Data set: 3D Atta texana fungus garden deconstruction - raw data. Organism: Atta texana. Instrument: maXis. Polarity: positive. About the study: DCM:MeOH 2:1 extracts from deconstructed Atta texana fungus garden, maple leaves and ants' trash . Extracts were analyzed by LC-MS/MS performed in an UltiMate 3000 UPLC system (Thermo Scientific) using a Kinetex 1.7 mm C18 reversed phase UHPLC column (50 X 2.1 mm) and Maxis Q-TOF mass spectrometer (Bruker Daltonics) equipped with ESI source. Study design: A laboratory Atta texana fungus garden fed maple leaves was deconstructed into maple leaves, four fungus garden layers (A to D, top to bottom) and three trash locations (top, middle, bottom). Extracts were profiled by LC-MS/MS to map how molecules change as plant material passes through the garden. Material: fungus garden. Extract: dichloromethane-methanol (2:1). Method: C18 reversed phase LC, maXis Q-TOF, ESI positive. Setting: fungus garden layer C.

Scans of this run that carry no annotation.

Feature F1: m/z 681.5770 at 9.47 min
99.0427[6]
107.0842[4]
125.0969[5]
133.1026[7]
161.1349[4]
163.1138[9]
168.1013[5]
181.1201[8]
190.1227[15]
191.1069[5]
191.1272[4]
192.1389[24]
193.1395[6]
201.1602[4]
203.1757[5]
217.1911[4]
218.1155[11]
220.0984[7]
225.0786[6]
236.1296[22]
238.1102[4]
262.1067[22]
263.1080[10]
264.1227[100]
265.1275[10]
266.1321[7]
275.1593[4]
280.1177[10]
282.1344[42]
283.1412[9]
437.3472[4]
453.3376[4]
455.3547[4]
523.3694[6]
679.4843[5]
681.5705[7]

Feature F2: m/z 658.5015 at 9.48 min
109.0986[3]
112.0847[2]
135.0785[3]
161.0951[2]
163.1091[2]
163.1440[3]
165.0870[5]
165.1249[2]
179.0662[3]
181.1206[4]
187.1529[2]
190.1615[2]
191.1362[2]
191.1808[3]
197.1183[3]
203.1738[2]
227.0885[3]
231.2104[2]
239.1669[2]
264.1210[3]
265.1243[2]
283.1360[3]
395.3676[2]
407.3622[2]
416.2473[3]
423.3494[2]
434.2516[11]
435.2591[4]
517.3677[3]
544.3483[4]
546.3748[30]
547.3751[10]
548.3918[3]
655.4618[3]
656.4833[6]
658.5025[100]

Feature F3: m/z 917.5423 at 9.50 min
519.2390[12]
520.2475[49]
521.2435[13]
533.2538[43]
534.2656[14]
547.2325[16]
548.2792[27]
551.2604[46]
552.2706[28]
591.2595[35]
592.2638[45]
593.2742[100]
594.2802[38]
605.2377[28]
607.2538[28]
609.2624[15]
610.2687[15]
623.2467[19]
625.2485[12]
640.2869[12]
757.4284[13]
758.4379[16]
759.4398[12]
789.4200[13]
801.4581[35]
829.5015[17]
830.5013[15]
883.5426[26]
884.5280[11]
899.5436[20]
900.5411[29]
901.5385[26]
902.5510[22]
915.5378[16]
915.6200[14]
917.5364[46]

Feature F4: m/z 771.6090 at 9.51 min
145.1024[8]
153.0934[8]
155.1125[8]
179.0700[8]
182.0798[24]
189.1630[11]
193.1195[12]
205.1967[11]
211.0614[27]
217.1582[9]
227.0962[8]
228.0883[61]
229.0850[14]
290.2896[14]
294.2079[8]
312.1384[13]
312.2164[11]
340.2076[13]
382.2211[29]
396.2760[13]
400.2319[8]
423.3594[8]
424.2668[29]
442.2786[16]
449.3098[10]
451.3203[32]
452.3280[16]
469.3347[9]
512.3629[9]
513.3528[8]
554.4019[32]
555.4078[10]
666.5287[100]
667.5389[43]
668.5525[9]
769.5609[10]

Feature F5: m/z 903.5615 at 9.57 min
147.1150[6]
149.0955[6]
515.2527[8]
531.2408[7]
533.2629[21]
534.2639[11]
547.2367[15]
548.2396[7]
549.2498[7]
565.2941[6]
575.2660[15]
576.2673[8]
591.2606[17]
592.2717[30]
593.2786[53]
594.2837[31]
595.2784[7]
606.2441[10]
607.2559[17]
608.2595[17]
609.2736[22]
610.2746[13]
625.2750[8]
635.2864[6]
798.5353[6]
799.5354[6]
825.5352[18]
826.5147[8]
826.5878[6]
853.5240[5]
883.5305[7]
885.5524[67]
886.5566[28]
887.5544[13]
901.5530[26]
903.5681[100]

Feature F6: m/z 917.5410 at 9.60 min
460.2229[23]
462.2399[15]
519.2391[14]
520.2458[57]
521.2565[37]
531.2382[17]
533.2484[38]
534.2562[24]
548.2827[27]
549.2577[20]
591.2589[36]
592.2630[53]
593.2744[92]
594.2789[37]
606.2853[19]
607.2563[28]
608.2666[14]
609.2721[32]
623.2460[38]
624.2615[14]
625.2515[16]
639.2765[14]
641.2682[16]
702.3416[13]
705.3246[18]
706.3264[16]
745.3633[88]
746.3559[50]
759.4056[18]
885.5187[15]
899.5448[19]
900.5457[26]
901.5470[41]
902.5510[34]
915.5212[27]
917.5447[100]

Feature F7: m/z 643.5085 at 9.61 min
163.1216[1]
177.0881[100]
178.0905[7]
179.1050[3]
187.1459[1]
193.1187[47]
194.1256[3]
209.1497[3]
249.1494[2]
263.1638[1]
265.1761[3]
331.1654[1]
333.2050[1]
337.2327[37]
338.2377[7]
353.2676[3]
354.2684[1]
355.2470[4]
409.2906[3]
497.3822[16]
498.3910[1]
499.3800[1]
597.4794[1]
641.4783[1]
643.5046[5]

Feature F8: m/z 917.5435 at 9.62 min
492.2523[8]
493.2534[10]
505.2182[11]
519.2397[18]
520.2473[40]
521.2477[14]
533.2571[11]
534.2554[10]
537.2427[9]
548.2738[18]
575.2515[14]
591.2581[15]
592.2657[20]
593.2731[51]
594.2764[16]
606.2813[27]
607.2543[9]
607.2918[13]
608.2557[14]
609.2774[16]
623.2506[18]
641.2654[9]
701.3366[16]
702.3475[23]
705.3281[12]
719.3438[11]
745.3594[100]
746.3591[59]
747.3692[23]
883.5217[14]
884.5465[9]
885.5309[16]
901.5405[21]
902.5543[9]
915.5302[15]
917.5478[60]

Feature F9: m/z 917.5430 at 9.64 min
279.2263[10]
460.2124[15]
519.2572[12]
520.2496[30]
533.2580[11]
534.2629[15]
552.2686[10]
575.2668[31]
576.2582[11]
591.2602[22]
592.2687[22]
593.2714[100]
594.2829[27]
606.2779[10]
607.2602[14]
608.2652[11]
609.2663[13]
623.2419[24]
624.2527[12]
625.2564[19]
675.3148[20]
745.3617[54]
746.3607[15]
747.3743[43]
748.3613[18]
759.4173[22]
869.5239[11]
885.5265[11]
897.5069[13]
899.5367[11]
900.5408[20]
901.5355[24]
902.5436[21]
903.5419[10]
915.5344[19]
917.5350[81]

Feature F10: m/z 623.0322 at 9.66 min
125.0051[5]
125.9918[7]
135.1176[5]
163.1115[12]
179.1031[5]
204.9780[6]
230.9278[5]
259.9449[6]
269.9332[5]
272.9474[6]
289.9459[15]
290.0080[5]
290.9255[8]
294.0694[7]
333.9434[7]
334.9614[6]
351.9645[18]
352.9413[6]
353.9514[8]
354.9291[6]
393.9714[25]
405.3876[5]
411.9747[6]
413.9745[8]
414.9793[8]
415.9743[9]
416.9709[5]
455.9888[30]
475.9992[20]
477.9864[44]
539.9598[12]
540.0098[75]
541.0075[12]
558.0123[31]
577.3714[6]
623.0308[100]

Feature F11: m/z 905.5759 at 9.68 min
107.0833[5]
123.0834[5]
178.1702[5]
183.1405[5]
189.1612[5]
223.1789[7]
341.1696[6]
465.1383[6]
475.2036[6]
493.2381[6]
533.2548[8]
534.2597[10]
567.2586[30]
568.2643[15]
575.3019[5]
577.2059[8]
592.2757[8]
593.2678[36]
594.2736[8]
595.2253[9]
606.2416[7]
607.2523[7]
608.2610[7]
609.2563[7]
626.2768[54]
627.2778[100]
628.2805[35]
629.2817[14]
678.2888[10]
825.5175[6]
826.5648[5]
885.5503[11]
901.5413[7]
902.5639[11]
903.5589[12]
905.5773[76]

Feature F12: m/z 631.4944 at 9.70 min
123.1149[4]
137.1307[2]
153.1147[3]
186.1479[3]
187.1524[3]
191.1767[2]
201.1231[2]
201.1647[3]
209.1617[3]
215.1433[2]
287.1346[2]
296.3008[3]
324.2061[3]
358.3176[2]
362.1929[8]
405.3499[2]
418.2503[30]
419.2539[5]
439.3843[2]
442.4025[3]
474.3117[100]
475.3121[22]
476.3258[7]
530.3727[46]
531.3751[21]
532.3849[2]
586.4385[27]
587.4511[15]
588.4440[2]
616.5314[2]
629.5211[3]

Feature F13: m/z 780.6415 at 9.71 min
123.1128[5]
165.1277[3]
219.1425[4]
233.1325[3]
234.1168[6]
251.1432[13]
277.1857[5]
279.1358[8]
280.1335[4]
297.1431[10]
363.2623[10]
365.2698[3]
381.2711[3]
391.2580[100]
392.2644[30]
393.2749[4]
409.2702[29]
410.2819[4]
411.3594[8]
465.3371[4]
493.3900[5]
494.4026[4]
521.3944[51]
522.3998[13]
539.3908[5]
605.4446[4]
623.4536[6]
651.5383[9]
652.5322[8]
653.5652[3]
719.5375[8]
720.5012[3]
735.5788[20]
736.5545[4]
736.6035[14]
737.5839[6]

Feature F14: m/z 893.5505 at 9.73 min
164.1301[1]
177.1283[1]
239.1968[1]
290.1862[1]
334.1716[1]
360.1441[3]
362.1605[5]
378.1553[2]
380.1686[2]
436.2309[2]
491.3216[1]
538.2385[2]
539.2403[100]
540.2466[31]
541.2440[7]
542.2285[1]
555.2364[1]
571.2658[1]
583.2289[3]
614.2451[2]
615.2576[18]
616.2589[6]
617.2776[1]
893.5493[12]

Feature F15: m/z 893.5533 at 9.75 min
314.1365[1]
316.1560[2]
360.1429[2]
362.1593[5]
378.1541[1]
380.1675[5]
381.1773[2]
428.3701[1]
436.2275[2]
492.2976[1]
539.2400[100]
540.2443[38]
541.2459[7]
542.2418[2]
555.2321[3]
570.2636[2]
583.2266[6]
584.2301[2]
585.2361[1]
614.2522[3]
615.2579[18]
616.2565[7]
617.2599[3]
893.5541[15]

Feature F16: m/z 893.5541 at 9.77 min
272.1595[1]
316.1548[2]
360.1463[1]
362.1620[5]
380.1728[5]
436.2310[1]
538.2311[2]
539.2405[100]
540.2436[34]
541.2510[7]
542.2177[1]
555.2389[1]
571.2683[1]
583.2353[1]
614.2430[2]
615.2560[17]
616.2639[4]
617.2556[1]
893.5537[14]

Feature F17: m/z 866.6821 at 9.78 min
459.2165[1]
533.2540[51]
534.2559[1]
592.2670[48]
593.2750[100]
594.2773[3]

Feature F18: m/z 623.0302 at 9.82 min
125.0608[7]
149.1314[11]
155.0717[12]
181.1184[6]
209.1521[8]
223.1720[9]
279.2309[7]
289.2855[7]
289.9454[5]
308.3072[5]
331.9691[5]
333.3113[7]
363.3237[11]
364.3232[11]
387.3620[10]
388.3645[10]
389.3737[5]
391.3539[13]
405.3716[100]
406.3766[28]
407.3980[5]
413.2954[6]
413.9762[7]
415.9624[5]
433.3640[66]
434.3680[30]
477.9786[10]
540.0019[28]
549.4409[4]
558.0167[8]
559.4338[6]
586.4033[5]
587.4907[5]
621.4012[6]
621.4725[5]
623.0313[67]

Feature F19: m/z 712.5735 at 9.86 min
95.0814[5]
109.0999[5]
121.1062[5]
125.0264[9]
137.1311[7]
149.0592[8]
161.0934[4]
161.1335[9]
175.1481[9]
177.0567[15]
189.1289[5]
189.1657[6]
195.0735[8]
197.0906[4]
202.1680[5]
203.1846[5]
213.1608[5]
217.1984[4]
221.0429[31]
225.1645[4]
239.0562[100]
240.0538[6]
257.0640[11]
262.2508[5]
269.2168[7]
295.1149[7]
311.2216[4]
313.1291[12]
404.3493[5]
423.3659[9]
438.3418[5]
453.3311[13]
454.3459[5]
650.5592[9]
709.5264[8]
710.5577[6]

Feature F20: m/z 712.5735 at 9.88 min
121.1028[13]
135.0795[25]
149.0587[9]
149.1322[24]
150.1367[9]
151.0747[10]
161.1290[11]
175.1503[10]
177.0561[35]
177.1607[11]
181.1232[10]
189.1601[11]
191.1785[18]
195.0654[16]
197.0790[10]
203.1785[12]
205.1934[13]
209.1883[11]
221.0461[31]
227.1785[13]
239.0550[100]
240.0587[12]
241.0718[34]
245.1689[10]
245.2184[11]
257.0630[22]
258.0720[12]
291.1629[11]
297.1335[15]
313.1257[11]
421.3422[17]
423.3529[9]
431.2857[9]
454.3300[12]
694.6082[11]
709.5191[18]

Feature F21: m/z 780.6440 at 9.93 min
105.0737[4]
135.1178[4]
161.1342[3]
165.0917[5]
191.1388[3]
213.1504[3]
233.1387[4]
244.1244[6]
251.1360[6]
279.1349[13]
280.1351[5]
297.1404[11]
336.1408[9]
363.2614[5]
381.2753[5]
391.2601[100]
392.2619[25]
409.2701[37]
410.2751[14]
411.2757[3]
423.3627[5]
477.2608[3]
493.4178[4]
521.3932[59]
522.3940[14]
523.3972[4]
539.4066[6]
561.3462[3]
577.4540[8]
605.4437[4]
651.5261[11]
652.5375[3]
735.5901[24]
736.5901[5]
777.5776[4]
777.6216[3]

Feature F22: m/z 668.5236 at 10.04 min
145.0974[3]
163.1112[32]
165.0525[2]
177.1570[3]
189.1627[3]
191.1740[3]
243.1016[3]
271.1343[2]
271.1691[4]
285.1910[4]
313.1800[15]
314.1853[3]
321.1546[5]
339.1556[14]
357.1692[5]
375.1781[3]
521.3589[2]
522.3663[3]
525.4266[5]
539.3756[15]
540.3766[6]
541.3817[2]
561.4695[4]
563.4415[3]
577.4625[9]
579.4749[12]
580.4797[6]
587.4457[6]
589.4408[2]
605.4545[100]
606.4551[45]
607.4640[8]
623.4669[46]
624.4639[20]
625.4733[3]
668.5323[6]

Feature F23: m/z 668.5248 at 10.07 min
145.0998[3]
163.1115[29]
164.1114[4]
179.0725[4]
283.1668[2]
285.1857[3]
311.1616[7]
313.1802[23]
314.1860[4]
321.1511[2]
339.1594[15]
340.1629[4]
341.1731[2]
357.1684[7]
375.1873[5]
493.3748[2]
495.3847[3]
521.3655[3]
525.4264[3]
535.3847[3]
539.3714[14]
540.3708[5]
549.3785[3]
561.4623[4]
577.4568[9]
579.4709[12]
580.4744[5]
581.4879[2]
587.4344[3]
605.4557[100]
606.4581[43]
607.4655[10]
623.4650[36]
624.4681[12]
625.4686[3]
668.5222[4]

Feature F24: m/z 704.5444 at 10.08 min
110.1051[6]
121.0988[6]
135.0868[6]
141.0547[6]
175.1473[8]
176.1095[5]
190.1232[39]
201.0916[7]
233.1531[7]
244.2123[6]
245.1141[14]
276.1610[14]
277.1652[7]
279.1598[6]
286.1431[64]
287.1445[18]
304.1540[58]
305.1582[15]
322.1637[100]
323.1685[24]
325.2035[6]
350.1631[43]
351.1635[19]
368.1703[8]
388.2862[10]
416.2852[6]
434.2895[39]
435.2979[9]
436.2923[10]
462.2886[49]
463.2863[14]
480.2893[7]
574.4030[6]
591.3780[5]
592.4228[12]
615.4658[5]

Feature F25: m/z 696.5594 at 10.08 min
133.0999[5]
135.1186[8]
153.0910[4]
159.1152[6]
161.1306[14]
162.1401[6]
163.1498[4]
173.1309[5]
175.1467[100]
176.1504[22]
177.1603[6]
187.1457[7]
189.1617[14]
190.1630[5]
191.1801[7]
201.1612[7]
203.1815[7]
215.1813[9]
217.1553[5]
229.1920[5]
253.0699[5]
273.1513[5]
295.2396[7]
300.2490[5]
313.2483[11]
403.3278[9]
404.3417[7]
407.3328[4]
421.3423[83]
422.3496[28]
423.3580[10]
424.3530[4]
437.3389[4]
439.3524[14]
440.3610[7]
675.5616[8]

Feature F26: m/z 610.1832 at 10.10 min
161.1283[7]
167.0563[39]
168.0540[19]
175.1470[74]
176.1513[14]
189.1649[7]
221.0852[10]
225.0455[13]
239.0936[72]
240.0932[17]
268.9778[7]
281.0512[11]
285.0079[53]
286.0096[11]
287.0190[7]
299.0618[50]
301.0540[10]
303.0204[19]
344.9742[12]
355.0714[100]
356.0690[36]
357.0664[18]
358.0715[10]
373.0844[12]
403.3334[7]
415.0375[17]
417.0425[9]
418.9970[18]
419.9949[7]
421.3459[64]
421.9941[8]
422.3514[13]
439.3525[8]
589.4571[27]
590.4673[18]
591.4647[7]

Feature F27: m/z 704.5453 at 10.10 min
109.0700[8]
165.0885[9]
176.1069[9]
190.1226[45]
191.1271[9]
197.1318[7]
199.1424[8]
207.1395[11]
244.1318[8]
245.1158[34]
246.1211[13]
258.1484[8]
263.1252[7]
276.1583[11]
281.1303[10]
286.1414[100]
287.1431[20]
304.1544[65]
305.1542[22]
322.1639[97]
323.1636[23]
350.1601[84]
351.1647[23]
352.1573[8]
368.1723[8]
416.2794[12]
423.3657[8]
434.2887[64]
435.2940[20]
436.2917[7]
462.2828[49]
463.2986[10]
480.2850[10]
547.4087[9]
592.4350[8]
704.5428[30]

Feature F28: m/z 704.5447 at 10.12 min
145.1045[4]
151.0784[4]
160.0779[4]
162.0967[4]
171.1189[4]
188.1108[4]
190.1243[29]
218.1291[4]
226.1174[7]
235.1286[5]
244.1316[4]
245.1178[26]
258.1524[5]
263.1251[11]
276.1594[12]
281.1360[5]
286.1446[62]
287.1438[8]
304.1541[51]
305.1591[15]
322.1663[100]
323.1729[16]
332.1526[7]
350.1569[63]
351.1567[10]
416.2876[5]
434.2899[34]
435.2943[9]
461.3315[4]
462.2837[30]
463.2895[9]
480.3029[9]
574.4239[4]
592.4147[12]
701.5146[4]
702.5465[4]

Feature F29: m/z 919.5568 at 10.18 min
515.2465[5]
519.2355[4]
535.2328[4]
549.2445[6]
575.2569[5]
589.2350[5]
591.2610[18]
592.2571[12]
593.2766[38]
594.2753[13]
607.2560[5]
608.2628[10]
609.2754[13]
621.2356[18]
622.2389[13]
623.2414[7]
625.2639[4]
635.2835[13]
639.2497[13]
640.2512[5]
641.2615[5]
673.2994[29]
674.3065[11]
675.3077[4]
679.3101[11]
680.3173[5]
690.3068[7]
691.3106[100]
692.3162[47]
693.3278[9]
901.5483[22]
902.5490[13]
903.5616[25]
904.5705[11]
917.5432[8]
919.5558[51]

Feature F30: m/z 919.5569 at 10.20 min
520.2429[8]
521.2482[7]
535.2384[8]
536.2379[7]
537.2459[7]
549.2468[7]
559.2260[6]
565.2558[6]
575.2820[8]
579.2729[7]
591.2548[14]
592.2679[9]
593.2749[41]
594.2821[9]
607.2561[9]
608.2495[14]
609.2699[10]
623.2532[9]
625.2624[8]
635.2834[28]
639.2763[6]
640.2645[7]
661.2923[6]
673.2977[17]
674.3050[11]
679.3126[14]
691.3137[100]
692.3188[33]
693.3229[12]
885.5498[9]
901.5528[25]
902.5485[20]
903.5554[31]
904.5621[13]
917.5519[17]
919.5582[65]
